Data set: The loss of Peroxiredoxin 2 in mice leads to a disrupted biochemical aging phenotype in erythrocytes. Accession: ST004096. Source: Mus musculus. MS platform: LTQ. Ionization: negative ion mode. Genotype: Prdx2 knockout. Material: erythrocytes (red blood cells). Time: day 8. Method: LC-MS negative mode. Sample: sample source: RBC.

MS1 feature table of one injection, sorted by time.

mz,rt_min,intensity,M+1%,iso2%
665.8,5.98,8.3e3,-,-
373.4,5.98,7.5e3,-,-
505.3,5.98,5.8e3,-,-
520.5,5.98,4.6e3,-,-
582.2,5.98,4.5e3,-,-
720.8,5.98,4.4e3,-,-
375.5,5.98,3.7e3,-,-
772.7,5.98,3.5e3,-,-
733.5,5.98,3.3e3,-,-
238.2,5.98,2.9e3,-,-
744.7,5.98,2.7e3,-,-
879.9,5.98,1.2e4,71,-
645.7,5.98,8.2e3,-,-
506.7,5.98,8.0e3,-,-
691.5,5.98,7.8e3,-,-
647.9,5.98,6.8e3,-,-
596.3,5.98,6.4e3,-,-
690.6,5.98,4.8e3,-,-
273.2,5.98,3.4e3,-,-
322.4,5.98,2.7e3,-,-
666.7,5.99,8.1e3,-,-
400.2,5.99,6.3e3,-,-
878.6,5.99,5.0e3,-,-
466.6,5.99,4.2e3,-,-
598.1,5.99,3.8e3,-,-
292.2,5.99,3.2e3,-,-
523.3,5.99,2.8e3,-,-
556.9,6.00,9.7e3,-,-
506.0,6.00,9.1e3,-,-
554.8,6.00,7.4e3,-,-
837.5,6.00,7.3e3,-,-
413.2,6.00,6.3e3,-,-
415.3,6.00,5.4e3,-,-
327.4,6.00,5.4e3,-,-
193.1,6.00,5.1e3,-,-
661.6,6.00,4.7e3,-,-
401.9,6.00,4.7e3,-,-
444.3,6.00,3.9e3,-,-
424.5,6.00,3.2e3,-,-
455.7,6.00,3.1e3,-,-
903.6,6.00,2.9e3,-,-
587.3,6.00,2.3e3,-,-
500.0,6.00,9.9e3,37,-
499.4,6.00,9.5e3,-,-
131.2,6.00,7.9e3,-,-
485.6,6.00,5.8e3,-,-
569.2,6.00,5.8e3,-,-
272.3,6.00,5.6e3,-,-
441.3,6.00,5.4e3,-,-
170.2,6.00,4.7e3,-,-
240.5,6.00,4.6e3,-,-
467.5,6.00,4.1e3,-,-
803.6,6.00,4.0e3,-,-
386.1,6.00,2.3e3,-,-
767.6,6.01,7.2e3,-,-
400.9,6.01,7.2e3,-,-
610.6,6.01,7.1e3,-,-
262.3,6.01,5.1e3,-,-
365.4,6.01,4.7e3,-,-
697.5,6.01,2.3e3,-,-
777.7,6.02,6.4e3,-,-
691.9,6.02,5.1e3,-,-
512.5,6.02,4.6e3,-,-
309.3,6.02,4.3e3,-,-
360.5,6.02,4.1e3,-,-
216.3,6.02,3.4e3,-,-
513.5,6.02,2.6e3,-,-
688.0,6.02,2.6e3,-,-
388.1,6.02,1.8e3,-,-
805.9,6.02,9.6e3,-,-
465.5,6.02,7.5e3,-,-
865.5,6.02,7.4e3,-,-
694.3,6.02,5.9e3,-,-
850.0,6.02,5.0e3,-,-
305.3,6.02,4.9e3,-,-
627.9,6.02,4.6e3,-,-
226.2,6.02,4.0e3,-,-
221.2,6.02,3.8e3,-,-
913.6,6.02,3.1e3,-,-
908.5,6.02,2.4e3,-,-
725.6,6.02,2.3e3,-,-
766.5,6.03,9.9e3,-,-
778.4,6.03,7.1e3,-,-
301.3,6.03,6.3e3,-,-
668.5,6.03,5.9e3,-,-
695.7,6.03,5.1e3,-,-
354.4,6.03,4.7e3,-,-
379.2,6.03,3.3e3,-,-
375.4,6.03,3.3e3,-,-
894.5,6.03,2.9e3,-,-
737.3,6.03,2.6e3,-,-
706.4,6.03,2.2e3,-,-
584.4,6.04,4.7e3,-,-
441.5,6.04,4.4e3,-,-
399.7,6.04,4.3e3,-,-
708.3,6.04,3.4e3,-,-
664.7,6.05,8.8e3,-,-
720.6,6.05,6.1e3,-,-
431.4,6.05,5.0e3,-,-
689.5,6.05,3.8e3,-,-
680.7,6.05,3.5e3,-,-
495.4,6.05,3.2e3,-,-
385.2,6.05,2.5e3,-,-
278.3,6.05,1.2e4,-,-
475.5,6.05,8.8e3,-,-
439.3,6.05,6.2e3,-,-
696.5,6.05,4.9e3,-,-
687.3,6.05,3.5e3,-,-
635.9,6.05,3.4e3,-,-
259.9,6.05,3.4e3,-,-
395.5,6.06,8.4e3,-,-
148.2,6.06,7.6e3,-,-
690.4,6.06,5.8e3,-,-
633.0,6.06,3.8e3,-,-
276.2,6.06,3.7e3,-,-
204.2,6.06,3.6e3,-,-
496.4,6.06,2.3e3,-,-
630.5,6.06,2.3e3,-,-
588.7,6.06,1.9e3,-,-
507.0,6.07,7.4e3,-,-
596.7,6.07,5.3e3,-,-
819.5,6.07,4.4e3,-,-
691.0,6.07,4.4e3,-,-
355.3,6.07,4.2e3,-,-
452.3,6.07,3.8e3,-,-
235.2,6.07,3.7e3,-,-
829.6,6.07,3.6e3,-,-
247.2,6.07,2.9e3,-,-
768.6,6.07,2.7e3,-,-
477.4,6.07,6.8e3,-,-
353.3,6.07,6.8e3,-,-
595.9,6.07,5.0e3,-,-
710.9,6.07,4.5e3,-,-
412.6,6.07,4.3e3,-,-
724.9,6.07,3.2e3,-,-
383.4,6.07,3.1e3,-,-
449.4,6.07,2.4e3,-,-
393.5,6.08,6.9e3,-,-
866.2,6.08,6.7e3,-,-
775.5,6.08,6.3e3,-,-
595.5,6.08,5.8e3,-,-
354.9,6.08,4.9e3,-,-
498.4,6.08,4.5e3,-,-
296.4,6.08,4.5e3,-,-
479.4,6.08,4.2e3,-,-
534.7,6.08,3.8e3,-,-
738.5,6.08,3.4e3,-,-
370.7,6.08,3.2e3,-,-
137.1,6.09,1.2e4,-,-
863.4,6.09,7.4e3,-,-
807.4,6.09,7.4e3,-,-
748.5,6.09,6.7e3,-,-
692.5,6.09,4.9e3,-,-
644.7,6.09,4.3e3,-,-
893.9,6.09,4.2e3,-,-
268.4,6.09,3.7e3,-,-
562.6,6.09,3.7e3,-,-
736.6,6.09,3.6e3,-,-
307.2,6.09,3.3e3,-,-
633.8,6.09,3.2e3,-,-
603.7,6.09,2.6e3,-,-
538.4,6.09,2.4e3,-,-
376.1,6.09,2.3e3,-,-
434.6,6.09,2.3e3,-,-
650.7,6.10,1.2e4,-,-
352.8,6.10,1.1e4,-,-
805.9,6.10,1.1e4,-,-
635.6,6.10,7.0e3,-,-
174.1,6.10,6.7e3,-,-
661.7,6.10,6.6e3,-,-
442.6,6.10,5.1e3,-,-
891.3,6.10,3.6e3,-,-
814.5,6.10,2.6e3,-,-
880.1,6.10,9.7e3,-,-
264.3,6.10,6.6e3,-,-
776.5,6.10,6.4e3,-,-
611.1,6.10,5.3e3,-,-
401.3,6.10,5.2e3,-,-
709.0,6.10,5.0e3,-,-
516.8,6.10,4.4e3,-,-
494.5,6.10,2.9e3,-,-
362.2,6.10,1.8e3,-,-
399.1,6.11,6.6e3,-,-
680.5,6.11,5.4e3,-,-
429.1,6.11,4.4e3,-,-
357.1,6.11,4.0e3,-,-
878.5,6.11,3.9e3,-,-
370.4,6.11,3.8e3,-,-
306.2,6.11,3.4e3,-,-
643.4,6.11,2.9e3,-,-
150.2,6.12,1.1e4,-,-
808.4,6.12,9.9e3,-,-
152.2,6.12,8.9e3,-,-
774.6,6.12,7.6e3,-,-
843.5,6.12,7.5e3,-,-
681.5,6.12,6.3e3,-,-
647.6,6.12,5.2e3,-,-
866.8,6.12,4.3e3,-,-
292.4,6.12,4.2e3,-,-
654.1,6.12,3.9e3,-,-
389.1,6.12,3.7e3,-,-
140.2,6.12,3.5e3,-,-
484.7,6.12,3.4e3,-,-
428.6,6.12,3.4e3,-,-
725.5,6.12,3.3e3,-,-
596.2,6.12,3.2e3,-,-
349.3,6.12,2.9e3,-,-
402.3,6.12,2.6e3,-,-
420.0,6.12,1.0e4,-,-
328.6,6.12,7.6e3,-,-
418.5,6.12,7.4e3,-,-
849.4,6.12,6.6e3,-,-
602.7,6.12,6.2e3,-,-
841.6,6.12,5.3e3,-,-
693.8,6.12,5.0e3,-,-
202.3,6.12,4.2e3,-,-
641.9,6.12,4.2e3,-,-
707.4,6.12,3.9e3,-,-
192.2,6.12,3.8e3,-,-
597.4,6.12,3.1e3,-,-
540.5,6.12,3.0e3,-,-
462.7,6.12,2.5e3,-,-
518.5,6.13,1.2e4,-,-
282.5,6.13,1.1e4,-,-
881.2,6.13,6.0e3,-,-
655.0,6.13,5.8e3,-,-
463.3,6.13,4.6e3,-,-
438.8,6.13,4.0e3,-,-
220.2,6.13,3.8e3,-,-
310.5,6.13,3.7e3,-,-
342.4,6.13,3.3e3,-,-
508.5,6.13,3.1e3,-,-
630.9,6.13,2.7e3,-,-
493.2,6.13,2.7e3,-,-
381.5,6.14,1.2e4,-,-
854.5,6.14,5.0e3,-,-
703.6,6.14,5.0e3,-,-
265.3,6.14,4.6e3,-,-
305.3,6.14,3.4e3,-,-
536.6,6.14,3.1e3,-,-
361.3,6.14,3.0e3,-,-
266.4,6.14,2.7e3,-,-
655.5,6.14,1.9e3,-,-
714.5,6.14,1.2e4,-,-
506.9,6.14,1.0e4,-,-
663.7,6.14,9.0e3,-,-
820.6,6.14,8.9e3,-,-
723.6,6.14,6.7e3,66,-
824.4,6.14,5.0e3,-,-
842.3,6.14,4.6e3,-,-
750.7,6.14,4.2e3,-,-
222.2,6.14,3.3e3,-,-
457.4,6.14,3.1e3,-,-
372.8,6.15,1.1e4,-,-
298.4,6.15,9.5e3,-,-
722.6,6.15,6.8e3,-,-
694.6,6.15,4.1e3,-,-
358.5,6.15,3.6e3,-,-
594.6,6.15,2.7e3,-,-
656.7,6.15,2.4e3,-,-
321.4,6.15,2.3e3,-,-
392.9,6.16,7.5e3,-,-
463.9,6.16,6.1e3,-,-
749.3,6.16,5.1e3,-,-
637.8,6.16,5.1e3,-,-
477.0,6.16,4.2e3,-,-
903.8,6.16,4.2e3,-,-
856.8,6.16,3.8e3,-,-
563.6,6.16,2.9e3,-,-
953.6,6.16,2.5e3,-,-
471.2,6.16,1.7e3,-,-
690.7,6.17,7.7e3,-,-
715.6,6.17,6.2e3,-,-
632.5,6.17,4.2e3,-,-
535.4,6.17,4.1e3,-,-
706.9,6.17,4.0e3,-,-
817.4,6.17,3.8e3,-,-
628.6,6.17,3.1e3,-,-
399.3,6.17,7.6e3,-,-
442.9,6.17,5.4e3,-,-
354.6,6.17,5.1e3,-,-
375.2,6.17,4.7e3,-,-
695.7,6.17,4.4e3,-,-
828.1,6.17,3.6e3,-,-
726.5,6.17,2.8e3,-,-
488.4,6.17,2.7e3,-,-
801.4,6.17,1.4e3,-,-
506.4,6.18,1.1e4,-,-
667.6,6.18,6.0e3,29,-
639.6,6.18,4.5e3,-,-
611.8,6.18,4.4e3,-,-
170.2,6.18,3.9e3,-,-
590.5,6.18,3.8e3,-,-
779.4,6.18,3.7e3,-,-
426.4,6.18,3.6e3,-,-
441.6,6.18,3.3e3,-,-
391.4,6.18,3.2e3,-,-
593.6,6.18,1.9e3,-,-
329.3,6.19,9.0e3,-,-
647.8,6.19,6.3e3,-,-
691.6,6.19,6.1e3,-,-
830.3,6.19,5.7e3,-,-
822.3,6.19,5.6e3,-,-
374.5,6.19,5.3e3,-,-
534.5,6.19,4.5e3,-,-
386.5,6.19,4.2e3,-,-
248.4,6.19,4.1e3,-,-
749.8,6.19,3.9e3,-,-
548.7,6.19,3.6e3,-,-
642.5,6.19,3.5e3,-,-
512.4,6.19,2.9e3,-,-
676.8,6.19,2.8e3,-,-
682.7,6.19,2.1e3,-,-
526.1,6.19,7.5e3,-,-
357.3,6.19,5.4e3,-,-
461.4,6.19,5.3e3,-,-
431.3,6.19,5.3e3,40,-
415.3,6.19,5.3e3,-,-
392.1,6.19,5.2e3,-,-
393.4,6.19,4.5e3,-,-
735.3,6.19,3.9e3,-,-
276.2,6.19,3.6e3,-,-
456.4,6.19,3.6e3,-,-
397.8,6.19,3.3e3,-,-
583.4,6.19,2.9e3,-,-
302.3,6.19,2.9e3,-,-
792.5,6.20,9.0e3,61,-
552.6,6.20,8.1e3,-,-
795.2,6.20,8.1e3,-,-
372.4,6.20,7.1e3,-,-
622.6,6.20,4.5e3,-,-
643.7,6.20,3.8e3,-,-
867.1,6.20,3.8e3,-,-
321.5,6.20,3.4e3,-,-
682.0,6.20,3.4e3,-,-
427.5,6.20,3.1e3,-,-
879.2,6.20,3.0e3,-,-
632.8,6.20,2.8e3,-,-
591.8,6.20,2.7e3,-,-
416.4,6.20,2.6e3,-,-
745.6,6.20,2.0e3,-,-
860.7,6.21,8.9e3,-,-
392.5,6.21,5.8e3,-,-
363.3,6.21,3.7e3,-,-
680.0,6.21,3.6e3,-,-
904.7,6.21,3.5e3,-,-
398.6,6.21,3.0e3,-,-
751.2,6.21,2.8e3,-,-
390.6,6.21,2.1e3,-,-
292.2,6.21,1.9e3,-,-
535.9,6.21,1.9e3,-,-
160.2,6.22,5.6e3,-,-
382.6,6.22,5.5e3,-,-
553.6,6.22,5.4e3,-,-
353.2,6.22,4.5e3,-,-
810.8,6.22,3.1e3,-,-
596.4,6.22,2.9e3,-,-
449.5,6.22,2.8e3,-,-
377.3,6.22,2.7e3,-,-
733.6,6.22,2.3e3,-,-
537.5,6.22,2.0e3,-,-
366.5,6.22,1.8e3,-,-
835.6,6.22,9.8e3,-,-
691.0,6.22,5.0e3,-,-
337.2,6.22,2.6e3,-,-
144.3,6.23,1.2e4,-,-
809.0,6.23,7.0e3,-,-
716.9,6.23,4.7e3,-,-
280.4,6.23,3.8e3,-,-
882.2,6.23,3.6e3,-,-
541.4,6.23,1.7e3,-,-
469.2,6.23,1.6e3,-,-
812.5,6.23,1.4e3,-,-
456.9,6.23,1.1e3,-,-
862.5,6.24,1.2e4,40,-
162.2,6.24,7.3e3,-,-
419.8,6.24,4.4e3,-,-
352.8,6.24,3.4e3,-,-
817.0,6.24,1.7e3,-,-
570.6,6.24,7.2e3,41,-
722.4,6.24,6.0e3,69,-
612.1,6.24,4.7e3,-,-
505.2,6.24,4.1e3,-,-
208.2,6.24,3.7e3,-,-
344.1,6.24,3.4e3,-,-
850.2,6.24,3.4e3,-,-
724.7,6.24,3.3e3,-,-
492.6,6.24,3.1e3,-,-
730.9,6.24,2.8e3,-,-
734.9,6.24,2.7e3,-,-
796.2,6.24,2.7e3,-,-
534.9,6.24,2.6e3,-,-
340.5,6.24,2.6e3,-,-
369.1,6.24,2.6e3,-,-
368.5,6.24,1.8e3,-,-
263.3,6.24,1.8e3,-,-
699.6,6.24,1.7e3,-,-
391.0,6.24,1.7e3,-,-
420.5,6.25,4.1e3,-,-
780.5,6.25,3.4e3,-,-
